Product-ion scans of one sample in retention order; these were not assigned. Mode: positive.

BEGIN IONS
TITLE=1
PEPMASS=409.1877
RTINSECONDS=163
149.063 3
223.096 3
391.196 34
392.201 8
407.192 9
409.189 100
END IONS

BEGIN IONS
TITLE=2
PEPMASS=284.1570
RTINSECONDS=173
95.051 7
99.044 7
147.082 10
149.065 7
197.015 9
198.150 8
247.135 15
265.143 100
266.146 11
284.156 27
END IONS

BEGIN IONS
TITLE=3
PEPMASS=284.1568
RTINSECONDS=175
95.049 10
105.036 13
107.086 10
109.065 16
119.088 10
215.024 10
247.140 10
265.143 100
266.143 15
284.156 28
END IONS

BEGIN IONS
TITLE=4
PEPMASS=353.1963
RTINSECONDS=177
249.071 7
335.187 5
351.146 11
351.178 11
351.222 7
353.195 100
END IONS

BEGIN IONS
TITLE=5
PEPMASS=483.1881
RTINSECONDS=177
137.061 19
239.128 15
249.064 10
265.088 11
267.158 19
281.137 12
297.119 15
307.116 11
309.136 14
483.188 100
END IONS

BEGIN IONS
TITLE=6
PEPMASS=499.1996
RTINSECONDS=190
151.040 11
153.018 11
181.051 19
185.081 11
205.088 12
267.158 28
268.164 18
291.117 28
497.255 11
499.197 100
END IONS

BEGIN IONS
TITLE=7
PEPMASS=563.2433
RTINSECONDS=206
245.073 15
247.097 11
263.082 22
267.158 23
301.099 35
319.108 100
320.112 14
321.131 8
337.106 7
563.241 8
END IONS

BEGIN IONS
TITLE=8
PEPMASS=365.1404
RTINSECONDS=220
105.039 23
107.049 34
197.015 29
215.024 58
230.070 23
267.056 23
285.063 34
349.201 57
363.193 30
365.142 100
END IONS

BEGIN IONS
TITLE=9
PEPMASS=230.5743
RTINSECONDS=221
95.051 11
105.036 100
106.039 10
149.061 56
150.065 10
160.993 13
179.004 33
197.015 61
215.025 98
216.028 10
END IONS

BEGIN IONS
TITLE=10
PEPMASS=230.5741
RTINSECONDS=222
95.051 11
105.036 100
106.038 9
149.061 60
150.064 7
160.994 10
179.003 33
197.014 62
215.025 85
216.028 10
END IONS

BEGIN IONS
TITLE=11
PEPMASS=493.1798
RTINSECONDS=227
151.041 8
215.026 7
267.057 9
283.088 16
283.156 9
285.069 11
301.100 100
302.103 15
303.035 13
319.110 31
END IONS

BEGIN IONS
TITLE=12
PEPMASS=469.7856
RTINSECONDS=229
133.088 44
177.118 14
197.017 11
233.079 13
261.110 36
351.186 12
449.259 15
467.235 58
467.268 100
468.272 33
END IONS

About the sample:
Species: Homo sapiens
Mass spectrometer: maXis
Preparation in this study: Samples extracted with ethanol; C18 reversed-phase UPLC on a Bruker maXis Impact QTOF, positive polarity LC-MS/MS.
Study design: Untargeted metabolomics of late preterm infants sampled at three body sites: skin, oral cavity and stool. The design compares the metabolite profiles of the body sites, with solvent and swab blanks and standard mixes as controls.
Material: skin swab
Method: C18 RP-UPLC maXis Impact positive mode
Clinical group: healthy late preterm infant
Keywords: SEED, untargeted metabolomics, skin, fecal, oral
